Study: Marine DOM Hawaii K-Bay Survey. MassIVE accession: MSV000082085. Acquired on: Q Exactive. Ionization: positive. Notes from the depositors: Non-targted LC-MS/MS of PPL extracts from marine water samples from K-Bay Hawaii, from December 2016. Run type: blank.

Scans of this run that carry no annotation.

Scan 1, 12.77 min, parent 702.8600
87.0441|0.05
90.9767|0.34
158.9642|0.50
226.9517|1.00
227.9549|0.05
294.9383|0.06
362.9266|0.18
430.9135|0.05

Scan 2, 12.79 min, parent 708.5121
226.9515|0.07
327.0784|0.11
383.1402|0.25
384.1452|0.07
439.2043|0.47
440.2069|0.15
495.2657|1.00
496.2682|0.35
551.3284|0.49
552.3339|0.21
607.3911|0.46
608.3956|0.28
663.4529|0.34
664.4551|0.21

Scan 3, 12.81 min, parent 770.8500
90.9767|0.36
158.9642|0.49
226.9517|1.00
227.9554|0.05
294.9373|0.04
362.9266|0.25
430.9132|0.13

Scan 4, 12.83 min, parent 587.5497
80.9479|0.05
87.0443|0.01
90.9767|0.04
153.8849|0.01
158.9649|0.03
162.9981|0.02
179.0351|0.01
216.9226|0.05
226.9516|0.05
465.1272|0.01
517.9458|0.01
519.2607|0.25
520.2630|0.14
587.5490|1.00

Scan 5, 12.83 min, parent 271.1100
107.0603|0.03
124.0872|0.05
135.0029|1.00
148.0869|0.06
149.0719|0.03
162.9980|0.24
166.8992|0.03
184.8895|0.03
189.1141|0.04
225.0166|0.03
225.1100|0.10
230.1404|0.72
231.1243|0.28
254.2474|0.11

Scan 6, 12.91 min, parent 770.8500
90.9767|0.33
158.9642|0.49
226.9517|1.00
227.9549|0.04
294.9384|0.04
362.9264|0.22
430.9137|0.10

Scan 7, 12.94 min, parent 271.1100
90.9768|0.04
91.9264|0.03
124.0869|0.05
135.0028|1.00
136.0063|0.03
148.0870|0.11
162.9978|0.18
184.8890|0.05
189.1136|0.03
213.1140|0.04
225.1100|0.13
230.1405|0.76
231.1244|0.24
254.2470|0.22

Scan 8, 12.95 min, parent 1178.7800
90.9768|0.24
158.9643|0.33
226.9517|1.00
227.9554|0.03
362.9276|0.18
430.9140|0.18
498.9049|0.07
566.8916|0.04
705.3599|0.02
900.4291|0.02

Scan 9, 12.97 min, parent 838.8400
87.0441|0.02
90.9767|0.27
158.9642|0.46
226.9517|1.00
227.9554|0.05
294.9378|0.05
362.9265|0.29
430.9141|0.22
431.9153|0.03
498.8990|0.03

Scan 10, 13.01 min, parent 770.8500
90.9767|0.31
158.9642|0.45
226.9517|1.00
227.9546|0.04
294.9389|0.05
362.9266|0.22
430.9139|0.11

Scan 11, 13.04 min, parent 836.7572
90.9767|0.10
107.9671|0.09
158.9638|0.15
175.9546|0.02
226.9521|0.22
243.9413|0.14
420.4221|0.01
499.4236|0.52
500.4272|0.16
836.7571|1.00

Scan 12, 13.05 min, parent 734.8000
80.9479|0.04
83.0511|0.02
90.9767|0.54
107.9669|0.04
158.9641|0.65
216.9221|0.03
226.9517|1.00
227.9548|0.02
243.9399|0.03
252.8778|0.03
294.9383|0.03
362.9265|0.13
457.0254|0.02
532.9852|0.02

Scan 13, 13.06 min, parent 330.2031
83.0605|0.11
124.0869|0.85
125.0709|0.05
125.0906|0.06
148.0869|0.16
165.1135|0.77
166.0974|0.22
166.1166|0.08
167.1013|0.02
207.1241|1.00
208.1273|0.15
230.1400|0.07
231.1237|0.02

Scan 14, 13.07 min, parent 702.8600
90.9766|0.33
158.9641|0.44
226.9516|1.00
227.9548|0.04
294.9382|0.06
362.9264|0.22
430.9136|0.06
